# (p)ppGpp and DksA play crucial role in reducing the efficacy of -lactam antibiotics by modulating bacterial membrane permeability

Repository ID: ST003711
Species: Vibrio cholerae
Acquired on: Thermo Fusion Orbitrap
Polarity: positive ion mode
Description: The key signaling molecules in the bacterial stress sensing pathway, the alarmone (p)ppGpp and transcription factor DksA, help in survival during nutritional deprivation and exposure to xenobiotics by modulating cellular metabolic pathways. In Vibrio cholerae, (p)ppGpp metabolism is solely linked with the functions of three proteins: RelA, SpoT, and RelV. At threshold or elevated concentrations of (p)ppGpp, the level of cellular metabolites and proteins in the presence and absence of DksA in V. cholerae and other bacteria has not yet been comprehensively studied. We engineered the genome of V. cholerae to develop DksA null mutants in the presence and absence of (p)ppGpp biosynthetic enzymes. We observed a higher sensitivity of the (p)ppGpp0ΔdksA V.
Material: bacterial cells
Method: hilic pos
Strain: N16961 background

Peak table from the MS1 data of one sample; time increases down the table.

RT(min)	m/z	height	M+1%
0.10	881.4631	7.5e3	-
0.31	869.4836	6.8e3	-
0.34	139.1482	6.3e3	-
0.37	139.0754	6.2e3	-
0.40	522.5974	6.9e3	-
0.40	367.7049	6.0e3	-
0.40	267.1720	5.9e3	-
0.43	967.1779	6.0e3	-
0.43	458.5999	5.9e3	-
0.46	191.1040	5.6e3	-
0.49	189.0524	5.8e3	-
0.52	759.2223	6.8e3	-
0.52	118.1227	6.3e3	-
0.52	881.4631	6.0e3	-
0.55	293.1748	7.2e3	-
0.55	262.1802	5.6e3	-
0.58	947.2849	6.8e3	-
0.58	553.5596	6.8e3	-
0.58	936.2658	6.2e3	-
0.61	876.5080	5.9e3	-
0.61	933.3080	5.8e3	-
0.63	819.3628	6.4e3	-
0.63	299.0541	5.7e3	-
0.66	661.4375	7.2e3	-
0.66	799.7435	7.0e3	-
0.66	240.8662	6.2e3	-
0.66	129.1023	5.8e3	-
0.69	189.8900	5.9e3	-
0.72	122.0965	6.0e3	-
0.72	101.0962	5.8e3	-
0.75	144.1384	6.4e3	-
0.75	112.0507	6.2e3	-
0.78	511.1942	7.3e3	-
0.78	137.1074	6.1e3	-
0.84	277.2652	9.9e3	-
0.84	764.3490	5.6e3	-
0.87	371.1057	7.7e4	-
0.90	401.1525	9.2e4	-
0.90	488.3254	8.6e4	-
0.90	461.1971	8.6e4	-
0.90	520.3552	8.3e4	-
0.90	706.5385	8.0e4	56
0.90	364.3422	7.3e4	-
0.90	732.5537	6.3e4	-
0.90	437.1972	5.6e4	-
0.90	803.5544	4.6e4	-
0.90	389.0949	4.2e4	-
0.90	509.2547	3.1e4	-
0.90	357.2403	2.8e4	-
0.90	780.5387	1.4e4	-
0.93	652.4921	9.3e4	34
0.93	380.3372	8.8e4	-
0.93	732.5181	8.6e4	46
0.93	719.5334	8.2e4	-
0.93	424.3634	7.6e4	-
0.93	777.5390	6.8e4	37
0.93	481.2233	6.2e4	-
0.93	717.5180	3.8e4	-
0.93	708.5181	2.1e4	44
0.96	779.5560	9.1e4	-
0.96	778.5597	8.8e4	-
0.96	603.5349	5.4e4	-
0.96	805.5705	5.2e4	-
0.96	706.5023	4.9e4	-
0.96	750.5283	3.8e4	-
0.98	693.4705	7.9e4	35
0.98	771.4799	6.6e4	41
0.98	695.4865	5.9e4	41
0.98	731.4263	5.9e4	46
0.98	708.4841	5.7e4	44
0.98	733.4422	5.3e4	42
0.98	311.2581	5.1e4	-
0.98	495.4407	3.8e4	-
1.01	858.4824	6.6e4	-
1.01	701.4098	4.7e4	-
1.01	683.4637	3.6e4	-
1.01	763.5121	1.8e4	-
1.01	798.4172	1.2e4	-
1.07	690.5068	9.3e4	36
1.07	512.5038	9.0e4	-
1.07	364.3420	7.6e4	-
1.07	809.5642	7.5e4	-
1.07	393.1879	7.4e4	-
1.07	664.4915	7.3e4	-
1.07	350.3264	6.5e4	-
1.07	407.3017	5.5e4	-
1.07	284.2948	4.7e4	-
1.07	555.2353	3.1e4	-
1.10	424.3642	9.1e4	44
1.10	325.2375	8.5e4	-
1.10	380.3371	8.3e4	-
1.10	499.2685	7.8e4	-
1.10	299.1489	6.7e4	-
1.10	432.3311	6.5e4	-
1.10	353.1961	6.4e4	-
1.10	414.7148	5.1e4	-
1.10	429.2437	3.9e4	-
1.13	415.7075	8.7e4	-
1.13	516.2952	8.6e4	-
1.13	133.0648	8.5e4	-
